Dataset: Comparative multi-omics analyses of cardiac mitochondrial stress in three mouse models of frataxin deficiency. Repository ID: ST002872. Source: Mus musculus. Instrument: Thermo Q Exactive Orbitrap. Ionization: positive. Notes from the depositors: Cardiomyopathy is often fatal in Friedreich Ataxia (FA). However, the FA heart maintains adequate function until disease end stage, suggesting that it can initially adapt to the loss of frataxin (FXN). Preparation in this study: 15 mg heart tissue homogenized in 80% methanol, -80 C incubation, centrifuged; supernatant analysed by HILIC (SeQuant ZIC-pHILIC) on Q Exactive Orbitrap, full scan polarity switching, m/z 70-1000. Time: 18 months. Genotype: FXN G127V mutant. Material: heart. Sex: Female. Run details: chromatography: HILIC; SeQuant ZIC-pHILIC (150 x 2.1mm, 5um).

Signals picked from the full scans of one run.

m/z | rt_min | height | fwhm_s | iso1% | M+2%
207.005 | 13.38 | 1.5e5 | 14 | - | -
538.084 | 13.38 | 6.3e4 | 13 | - | -
284.053 | 13.38 | 5.6e4 | 16 | - | -
585.093 | 13.38 | 5.5e4 | 17 | - | -
266.043 | 13.38 | 3.7e4 | 16 | - | -
298.993 | 13.38 | 3.0e4 | 13 | - | -
521.067 | 13.40 | 1.9e5 | 12 | 14 | -
98.984 | 13.40 | 7.6e4 | 16 | - | -
260.053 | 13.40 | 5.4e4 | 17 | - | -
565.031 | 13.40 | 5.3e4 | 13 | - | -
389.096 | 13.40 | 4.0e4 | 13 | - | -
478.960 | 13.40 | 3.0e4 | 13 | - | -
109.029 | 13.40 | 2.6e4 | 14 | - | -
402.978 | 13.43 | 1.3e5 | 21 | - | -
543.049 | 13.43 | 1.3e5 | 12 | 14 | -
359.085 | 13.43 | 1.2e5 | 17 | - | -
140.011 | 13.43 | 1.1e5 | 17 | - | -
160.061 | 13.43 | 6.5e4 | 15 | - | -
289.103 | 13.43 | 3.2e4 | 13 | - | -
370.253 | 13.45 | 3.7e4 | 26 | - | -
494.938 | 13.45 | 3.6e4 | 18 | - | -
222.112 | 13.45 | 2.6e4 | 292 | - | -
305.001 | 13.47 | 1.7e5 | 20 | - | -
190.098 | 13.47 | 6.0e4 | 83 | - | -
424.960 | 13.47 | 4.5e4 | 20 | - | -
416.374 | 13.49 | 5.9e4 | 226 | - | -
173.071 | 13.49 | 3.3e4 | 115 | - | -
333.058 | 13.49 | 2.9e4 | 12 | - | -
125.090 | 13.49 | 2.6e4 | 204 | - | -
369.250 | 13.51 | 1.9e5 | 29 | - | -
369.035 | 13.51 | 3.6e4 | 13 | - | -
309.166 | 13.51 | 2.7e4 | 33 | - | -
744.083 | 13.54 | 8.9e4 | 16 | - | -
277.103 | 13.54 | 7.8e4 | 13 | - | -
140.045 | 13.54 | 3.0e4 | 352 | - | -
185.129 | 13.58 | 8.7e4 | 20 | - | -
114.063 | 13.63 | 3.3e4 | 26 | - | -
158.922 | 13.63 | 2.8e4 | 25 | - | -
458.848 | 13.63 | 2.6e4 | 20 | - | -
460.837 | 13.65 | 3.3e4 | 20 | - | -
362.063 | 13.67 | 4.1e4 | 16 | - | -
252.993 | 13.67 | 3.7e4 | 13 | - | -
420.332 | 13.67 | 3.1e4 | 293 | - | -
382.866 | 13.67 | 2.9e4 | 19 | - | -
340.081 | 13.69 | 1.4e5 | 20 | - | -
263.088 | 13.71 | 8.0e4 | 13 | - | -
114.070 | 13.71 | 3.4e4 | 63 | - | -
288.048 | 13.74 | 7.5e4 | 24 | - | -
290.098 | 13.74 | 5.3e4 | 20 | - | -
228.171 | 13.74 | 2.7e4 | 22 | - | -
179.630 | 13.76 | 1.8e5 | 25 | - | -
189.151 | 13.76 | 5.5e4 | 17 | - | -
146.060 | 13.76 | 4.8e4 | 366 | - | -
209.129 | 13.76 | 4.3e4 | 24 | - | -
189.150 | 13.76 | 3.9e4 | 13 | - | -
189.169 | 13.76 | 3.5e4 | 16 | - | -
122.078 | 13.76 | 3.0e4 | 14 | - | -
178.036 | 13.76 | 2.7e4 | 296 | - | -
144.138 | 13.80 | 5.7e4 | 37 | - | -
749.084 | 13.80 | 5.2e4 | 18 | - | -
333.169 | 13.80 | 4.4e4 | 45 | - | -
207.078 | 13.80 | 3.8e4 | 94 | - | -
180.087 | 13.80 | 2.7e4 | 36 | - | -
158.165 | 13.82 | 6.9e4 | 18 | - | -
190.157 | 13.82 | 4.2e4 | 17 | - | -
536.166 | 13.82 | 3.8e4 | 323 | - | -
404.175 | 13.82 | 3.2e4 | 12 | - | -
298.187 | 13.84 | 1.6e5 | 14 | 14 | -
657.124 | 13.84 | 1.1e5 | 18 | 31 | -
205.155 | 13.84 | 8.2e4 | 17 | - | -
651.107 | 13.84 | 6.1e4 | 16 | 26 | -
249.072 | 13.84 | 6.0e4 | 13 | - | -
735.095 | 13.84 | 4.5e4 | 14 | - | -
637.115 | 13.84 | 4.0e4 | 13 | - | -
215.223 | 13.84 | 3.5e4 | 18 | - | -
270.148 | 13.84 | 2.7e4 | 135 | - | -
175.144 | 13.87 | 3.0e5 | 15 | 8 | -
307.083 | 13.87 | 1.3e5 | 13 | - | -
189.153 | 13.87 | 3.8e4 | 11 | - | -
146.165 | 13.87 | 3.6e4 | 47 | - | -
227.223 | 13.87 | 3.3e4 | 51 | - | -
733.105 | 13.87 | 2.9e4 | 12 | - | -
197.092 | 13.87 | 2.7e4 | 299 | - | -
157.170 | 13.89 | 6.3e4 | 51 | - | -
130.123 | 13.89 | 3.0e4 | 347 | - | -
291.702 | 13.91 | 8.5e4 | 32 | 38 | -
192.050 | 13.91 | 2.5e4 | 11 | - | -
508.004 | 13.93 | 1.0e5 | 63 | - | -
556.138 | 13.98 | 2.9e4 | 12 | - | -
604.105 | 13.98 | 2.7e4 | 12 | - | -
279.005 | 14.00 | 5.4e4 | 122 | - | -
203.007 | 14.00 | 4.8e4 | 121 | - | -
218.984 | 14.02 | 9.7e4 | 122 | - | -
297.917 | 14.02 | 6.8e4 | 35 | - | -
382.866 | 14.02 | 2.6e4 | 30 | - | -
259.961 | 14.04 | 6.8e4 | 63 | - | -
288.228 | 14.09 | 6.1e4 | 20 | - | -
191.082 | 14.09 | 3.5e4 | 352 | - | -
158.922 | 14.09 | 3.1e4 | 30 | - | -
193.132 | 14.09 | 2.6e4 | 12 | - | -
277.103 | 14.09 | 2.5e4 | 11 | - | -
164.930 | 14.11 | 1.5e5 | 35 | - | -
260.011 | 14.11 | 6.9e4 | 119 | - | -
166.052 | 14.11 | 6.1e4 | 72 | - | -
305.098 | 14.11 | 4.4e4 | 15 | - | -
238.038 | 14.11 | 3.7e4 | 15 | - | -
327.079 | 14.11 | 3.0e4 | 13 | - | -
444.031 | 14.11 | 3.0e4 | 13 | - | -
690.070 | 14.13 | 3.4e4 | 15 | - | -
262.982 | 14.13 | 2.7e4 | 32 | - | -
711.048 | 14.18 | 5.1e4 | 13 | - | -
114.063 | 14.18 | 3.3e4 | 95 | - | -
122.078 | 14.18 | 2.5e4 | 12 | - | -
689.066 | 14.20 | 1.6e5 | 15 | - | -
243.983 | 14.20 | 4.3e4 | 39 | - | -
590.090 | 14.20 | 3.1e4 | 13 | - | -
275.978 | 14.20 | 2.5e4 | 27 | - | -
263.087 | 14.22 | 4.4e4 | 13 | - | -
193.002 | 14.22 | 3.2e4 | 296 | - | -
242.161 | 14.22 | 2.7e4 | 16 | - | -
213.121 | 14.27 | 5.9e4 | 20 | - | -
433.024 | 14.27 | 2.6e4 | 9 | - | -
291.082 | 14.34 | 3.3e5 | 15 | 11 | -
313.064 | 14.34 | 2.0e5 | 16 | 12 | -
128.954 | 14.34 | 7.9e4 | 35 | - | -
335.046 | 14.34 | 3.2e4 | 14 | - | -
247.004 | 14.34 | 2.6e4 | 34 | - | -
397.103 | 14.36 | 4.3e4 | 15 | - | -
249.072 | 14.38 | 1.1e5 | 13 | - | -
143.118 | 14.38 | 5.6e4 | 319 | - | -
262.898 | 14.43 | 4.9e4 | 26 | - | -
271.054 | 14.43 | 2.6e4 | 13 | - | -
390.023 | 14.49 | 1.4e5 | 16 | - | -
746.099 | 14.49 | 9.5e4 | 19 | 25 | -
385.068 | 14.49 | 7.5e4 | 13 | - | -
178.123 | 14.49 | 4.1e4 | 388 | - | -
300.974 | 14.49 | 3.1e4 | 16 | - | -
224.992 | 14.49 | 2.6e4 | 19 | - | -
183.965 | 14.51 | 1.8e5 | 20 | - | -
133.076 | 14.51 | 3.4e4 | 116 | - | -
142.939 | 14.56 | 2.1e5 | 20 | - | -
146.104 | 14.56 | 4.0e4 | 76 | - | -
262.888 | 14.58 | 9.9e4 | 17 | - | -
257.932 | 14.58 | 4.0e4 | 15 | - | -
218.975 | 14.58 | 2.5e4 | 16 | - | -
355.057 | 14.60 | 1.8e5 | 16 | - | -
381.994 | 14.60 | 6.9e4 | 21 | - | -
320.020 | 14.60 | 6.8e4 | 16 | - | -
479.961 | 14.60 | 6.4e4 | 16 | - | -
244.024 | 14.60 | 5.7e4 | 20 | - | -
316.952 | 14.60 | 5.0e4 | 20 | - | -
137.983 | 14.60 | 5.0e4 | 15 | - | -
606.085 | 14.60 | 3.9e4 | 15 | - | -
260.001 | 14.63 | 8.4e4 | 20 | - | -
356.076 | 14.63 | 3.6e4 | 23 | - | -
444.032 | 14.63 | 3.6e4 | 19 | - | -
133.076 | 14.63 | 2.9e4 | 9 | - | -
158.621 | 14.65 | 1.1e5 | 21 | - | -
204.033 | 14.65 | 9.5e4 | 15 | - | -
133.097 | 14.67 | 2.0e5 | 24 | - | -
164.921 | 14.67 | 9.0e4 | 24 | - | -
114.070 | 14.74 | 3.0e4 | 103 | - | -
189.135 | 14.76 | 2.0e5 | 20 | - | -
114.111 | 14.78 | 3.1e4 | 291 | - | -
133.076 | 14.81 | 3.2e4 | 11 | - | -
122.071 | 14.81 | 2.7e4 | 310 | - | -
183.113 | 14.81 | 2.6e4 | 154 | - | -
240.925 | 14.83 | 4.6e4 | 51 | - | -
316.961 | 14.83 | 2.9e4 | 56 | - | -
183.975 | 14.85 | 1.2e5 | 66 | - | -
262.907 | 14.85 | 8.6e4 | 55 | - | -
259.961 | 14.85 | 6.5e4 | 59 | - | -
290.207 | 14.85 | 5.7e4 | 20 | - | -
180.045 | 14.85 | 4.7e4 | 46 | - | -
297.917 | 14.85 | 4.0e4 | 24 | - | -
224.087 | 14.85 | 2.5e4 | 191 | - | -
203.151 | 14.90 | 4.4e4 | 28 | - | -
243.983 | 14.90 | 3.6e4 | 62 | - | -
164.067 | 14.92 | 2.8e4 | 216 | - | -
163.108 | 14.96 | 2.6e4 | 24 | - | -
297.007 | 14.98 | 6.8e4 | 21 | - | -
275.025 | 14.98 | 5.5e4 | 20 | - | -
354.007 | 15.01 | 5.7e4 | 19 | - | -
150.078 | 15.01 | 3.9e4 | 364 | - | -
215.016 | 15.01 | 2.7e4 | 16 | - | -
252.972 | 15.01 | 2.7e4 | 16 | - | -
316.052 | 15.03 | 1.8e5 | 19 | 16 | 13
297.057 | 15.03 | 6.4e4 | 21 | - | -
360.069 | 15.03 | 3.4e4 | 17 | - | -
246.168 | 15.03 | 2.7e4 | 20 | - | -
318.040 | 15.03 | 2.6e4 | 17 | - | -
356.957 | 15.05 | 4.4e4 | 23 | - | -
258.980 | 15.05 | 4.3e4 | 23 | - | -
277.014 | 15.05 | 2.8e4 | 20 | - | -
332.029 | 15.05 | 2.7e4 | 20 | - | -
268.163 | 15.07 | 6.8e4 | 25 | - | -
313.034 | 15.07 | 4.8e4 | 21 | - | -
369.985 | 15.07 | 3.1e4 | 19 | - | -
306.076 | 15.10 | 1.3e5 | 15 | - | -
123.594 | 15.10 | 4.5e4 | 11 | - | -
200.023 | 15.12 | 1.2e5 | 249 | - | -
260.172 | 15.12 | 5.0e4 | 23 | - | -
247.178 | 15.12 | 4.3e4 | 25 | - | -
328.057 | 15.12 | 4.0e4 | 15 | - | -
124.051 | 15.12 | 3.4e4 | 310 | - | -
246.171 | 15.16 | 3.2e4 | 23 | - | -
120.102 | 15.27 | 2.8e4 | 245 | - | -
424.102 | 15.30 | 7.5e4 | 15 | - | -
486.064 | 15.32 | 1.7e5 | 17 | 16 | -
508.046 | 15.32 | 5.3e4 | 16 | - | -
487.214 | 15.32 | 2.8e4 | 17 | - | -
339.971 | 15.34 | 2.8e4 | 50 | - | -
125.107 | 15.45 | 1.2e5 | 417 | - | -
159.611 | 15.45 | 3.7e4 | 20 | - | -
127.087 | 15.50 | 8.9e4 | 411 | - | -
325.161 | 15.54 | 8.2e4 | 23 | - | -
340.019 | 15.54 | 3.0e4 | 14 | - | -
454.870 | 15.54 | 2.5e4 | 20 | - | -
147.105 | 15.61 | 3.6e4 | 20 | - | -
174.124 | 15.63 | 4.1e4 | 20 | - | -
134.071 | 15.66 | 6.1e4 | 298 | - | -
189.135 | 15.70 | 2.9e5 | 20 | - | -
147.106 | 15.70 | 7.5e4 | 19 | - | -
129.102 | 15.72 | 2.3e5 | 31 | - | -
289.054 | 15.74 | 1.1e5 | 27 | - | -
291.113 | 15.74 | 1.0e5 | 24 | - | -
147.118 | 15.74 | 9.9e4 | 17 | - | -
286.108 | 15.74 | 6.8e4 | 23 | - | -
387.031 | 15.74 | 3.8e4 | 25 | - | -
349.063 | 15.74 | 3.2e4 | 25 | - | -
346.045 | 15.74 | 2.7e4 | 28 | - | -
267.059 | 15.74 | 2.7e4 | 23 | - | -
358.201 | 15.77 | 3.0e5 | 16 | 15 | -
234.077 | 15.77 | 1.8e5 | 164 | 9 | -
413.165 | 15.77 | 6.2e4 | 17 | - | -
251.085 | 15.77 | 6.2e4 | 27 | - | -
177.066 | 15.77 | 5.1e4 | 281 | - | -
329.069 | 15.77 | 4.9e4 | 24 | - | -
315.188 | 15.77 | 4.6e4 | 17 | - | -
267.072 | 15.77 | 4.3e4 | 21 | - | -
293.218 | 15.77 | 4.1e4 | 15 | - | -
415.153 | 15.77 | 2.9e4 | 12 | - | -
289.041 | 15.77 | 2.6e4 | 27 | - | -
84.081 | 15.79 | 1.6e5 | 31 | - | -
148.110 | 15.79 | 1.0e5 | 19 | - | -
102.091 | 15.79 | 9.9e4 | 350 | - | -
267.113 | 15.79 | 3.5e4 | 23 | - | -
176.082 | 15.79 | 2.6e4 | 289 | - | -
169.095 | 15.81 | 3.3e5 | 23 | - | -
249.103 | 15.81 | 4.4e4 | 23 | - | -
429.143 | 15.81 | 3.5e4 | 15 | - | -
313.095 | 15.81 | 3.2e4 | 23 | - | -
267.063 | 15.81 | 2.5e4 | 27 | - | -
229.103 | 15.83 | 1.1e5 | 24 | - | -
327.080 | 15.83 | 9.5e4 | 27 | - | -
142.123 | 15.83 | 6.4e4 | 413 | - | -
245.081 | 15.83 | 6.2e4 | 25 | - | -
311.036 | 15.83 | 5.8e4 | 24 | - | -
147.121 | 15.83 | 3.7e4 | 23 | - | -
331.165 | 15.83 | 3.7e4 | 17 | - | -
340.190 | 15.83 | 3.4e4 | 17 | - | -
365.036 | 15.83 | 3.3e4 | 27 | - | -
359.164 | 15.83 | 3.2e4 | 19 | - | -
162.066 | 15.83 | 3.1e4 | 346 | - | -
128.071 | 15.86 | 1.9e5 | 352 | - | -
215.223 | 15.86 | 1.5e5 | 67 | 13 | -
147.108 | 15.86 | 1.1e5 | 13 | - | -
158.165 | 15.86 | 8.2e4 | 122 | - | -
166.052 | 15.86 | 7.5e4 | 175 | - | -
112.076 | 15.86 | 5.5e4 | 378 | - | -
116.107 | 15.86 | 4.9e4 | 354 | - | -
174.113 | 15.86 | 3.8e4 | 358 | - | -
114.063 | 15.86 | 2.9e4 | 21 | - | -
181.061 | 15.86 | 2.5e4 | 156 | - | -
324.063 | 15.88 | 4.6e4 | 27 | - | -
99.092 | 15.88 | 3.7e4 | 31 | - | -
333.169 | 15.88 | 3.3e4 | 27 | - | -
101.107 | 15.88 | 2.5e4 | 289 | - | -
115.095 | 15.90 | 8.2e4 | 378 | - | -
598.069 | 15.90 | 4.5e4 | 17 | - | -
483.006 | 15.92 | 2.6e4 | 28 | - | -
186.113 | 15.97 | 3.1e4 | 322 | - | -
297.917 | 16.08 | 2.5e4 | 78 | - | -
199.039 | 16.17 | 5.0e4 | 257 | - | -
124.024 | 16.21 | 3.2e4 | 285 | - | -
87.055 | 16.21 | 2.6e4 | 294 | - | -
158.093 | 16.24 | 1.3e5 | 25 | - | -
139.018 | 16.24 | 5.0e4 | 281 | - | -
386.207 | 16.24 | 5.0e4 | 24 | - | -
355.086 | 16.24 | 4.6e4 | 25 | - | -
210.076 | 16.24 | 2.7e4 | 319 | - | -
125.071 | 16.26 | 3.3e5 | 451 | - | -
112.059 | 16.26 | 2.8e4 | 286 | - | -
110.071 | 16.26 | 2.8e4 | 294 | - | -
130.098 | 16.28 | 2.1e5 | 25 | - | -
127.098 | 16.28 | 1.7e5 | 28 | - | -
74.071 | 16.28 | 6.8e4 | 99 | - | -
295.069 | 16.28 | 2.8e4 | 19 | - | -
176.116 | 16.30 | 1.6e5 | 28 | - | -
295.078 | 16.30 | 7.5e4 | 28 | - | -
317.060 | 16.30 | 6.5e4 | 24 | - | -
319.119 | 16.30 | 3.1e4 | 25 | - | -
314.114 | 16.32 | 3.1e4 | 21 | - | -
167.093 | 16.32 | 2.5e4 | 228 | - | -
167.118 | 16.35 | 2.9e4 | 299 | - | -
175.129 | 16.37 | 2.7e4 | 27 | - | -
219.083 | 16.39 | 1.5e5 | 25 | - | -
211.097 | 16.39 | 6.7e4 | 258 | - | -
198.104 | 16.39 | 3.5e4 | 21 | - | -
179.090 | 16.39 | 3.4e4 | 31 | - | -
185.021 | 16.39 | 2.9e4 | 269 | - | -
149.060 | 16.41 | 9.2e4 | 346 | - | -
222.001 | 16.41 | 5.2e4 | 153 | - | -
133.076 | 16.41 | 4.0e4 | 160 | - | -
166.055 | 16.41 | 3.8e4 | 184 | - | -
243.983 | 16.41 | 3.5e4 | 97 | - | -
178.086 | 16.41 | 3.4e4 | 341 | - | -
259.190 | 16.41 | 3.4e4 | 273 | - | -
179.082 | 16.41 | 3.4e4 | 296 | - | -
217.107 | 16.41 | 2.9e4 | 274 | - | -
175.113 | 16.44 | 6.5e4 | 25 | - | -
155.045 | 16.44 | 3.1e4 | 338 | - | -
183.062 | 16.48 | 6.1e4 | 248 | - | -
264.012 | 16.48 | 4.9e4 | 136 | - | -
185.050 | 16.48 | 4.1e4 | 120 | - | -
154.086 | 16.48 | 3.7e4 | 352 | - | -
245.071 | 16.48 | 3.5e4 | 125 | - | -
89.115 | 16.52 | 4.1e4 | 378 | - | -
188.092 | 16.52 | 3.1e4 | 320 | - | -
193.144 | 16.55 | 5.7e4 | 378 | - | -
114.070 | 16.57 | 4.1e4 | 47 | - | -
176.071 | 16.57 | 3.7e4 | 338 | - | -
188.128 | 16.57 | 3.1e4 | 322 | - | -
189.135 | 16.59 | 6.2e4 | 26 | - | -
170.081 | 16.61 | 3.1e4 | 342 | - | -
225.072 | 16.68 | 1.3e5 | 269 | - | -
307.018 | 16.68 | 3.7e4 | 97 | - | -
123.092 | 16.73 | 4.7e4 | 361 | - | -
146.118 | 16.73 | 4.0e4 | 350 | - | -
178.050 | 16.73 | 3.6e4 | 361 | - | -
120.044 | 16.73 | 3.0e4 | 140 | - | -
240.012 | 16.79 | 4.7e4 | 96 | - | -
168.102 | 16.79 | 2.6e4 | 212 | - | -
454.870 | 16.86 | 3.5e4 | 77 | - | -
275.978 | 16.91 | 5.9e4 | 96 | - | -
339.971 | 16.91 | 4.9e4 | 92 | - | -
293.989 | 16.91 | 4.4e4 | 100 | - | -
351.938 | 16.91 | 2.9e4 | 82 | - | -
456.859 | 16.91 | 2.7e4 | 90 | - | -
220.925 | 16.91 | 2.6e4 | 100 | - | -
147.092 | 16.98 | 3.6e4 | 313 | - | -
168.123 | 17.00 | 1.0e5 | 357 | - | -
172.097 | 17.00 | 5.9e4 | 378 | - | -
148.039 | 17.09 | 2.9e4 | 283 | - | -
136.039 | 17.11 | 6.2e4 | 224 | - | -
134.060 | 17.11 | 3.9e4 | 184 | - | -
184.046 | 17.16 | 3.8e4 | 222 | - | -
240.925 | 17.18 | 2.7e4 | 96 | - | -
180.160 | 17.20 | 1.7e5 | 357 | - | -
206.028 | 17.20 | 6.8e4 | 92 | - | -
164.136 | 17.20 | 6.5e4 | 342 | - | -
198.001 | 17.20 | 4.0e4 | 110 | - | -
298.944 | 17.22 | 8.6e4 | 76 | - | -
204.045 | 17.22 | 7.4e4 | 149 | - | -
150.055 | 17.25 | 1.3e5 | 388 | - | -
155.082 | 17.25 | 7.7e4 | 413 | - | -
162.055 | 17.25 | 7.1e4 | 324 | - | -
296.926 | 17.25 | 3.8e4 | 50 | - | -
182.093 | 17.25 | 3.2e4 | 358 | - | -
140.071 | 17.27 | 5.4e4 | 343 | - | -
281.943 | 17.27 | 2.5e4 | 88 | - | -
100.076 | 17.29 | 2.4e5 | 397 | - | -
109.076 | 17.29 | 7.7e4 | 356 | - | -
108.081 | 17.31 | 4.6e4 | 309 | - | -
107.070 | 17.31 | 4.1e4 | 368 | - | -
151.097 | 17.34 | 1.9e5 | 446 | - | -
150.091 | 17.34 | 3.9e4 | 358 | - | -
192.066 | 17.34 | 3.0e4 | 300 | - | -
126.055 | 17.36 | 2.4e5 | 432 | - | -
103.131 | 17.36 | 5.0e4 | 382 | - | -
374.904 | 17.36 | 4.4e4 | 70 | - | -
138.091 | 17.36 | 4.1e4 | 304 | - | -
239.128 | 17.36 | 4.0e4 | 274 | - | -
180.102 | 17.36 | 3.3e4 | 266 | - | -
203.061 | 17.38 | 1.3e5 | 145 | - | -
124.076 | 17.38 | 9.7e4 | 362 | - | -
164.071 | 17.38 | 8.1e4 | 309 | - | -
169.097 | 17.38 | 6.0e4 | 88 | - | -
122.060 | 17.38 | 5.8e4 | 235 | - | -
393.298 | 17.38 | 5.7e4 | 52 | - | -
228.064 | 17.38 | 3.8e4 | 148 | - | -
143.040 | 17.38 | 3.4e4 | 57 | - | -
139.058 | 17.38 | 2.9e4 | 215 | - | -
233.079 | 17.38 | 2.8e4 | 52 | - | -
124.039 | 17.40 | 3.0e5 | 294 | - | -
146.165 | 17.40 | 2.8e5 | 116 | 9 | -
96.044 | 17.40 | 2.3e5 | 286 | - | -
90.091 | 17.40 | 1.8e5 | 388 | - | -
110.060 | 17.40 | 1.3e5 | 320 | - | -
162.034 | 17.40 | 6.7e4 | 108 | - | -
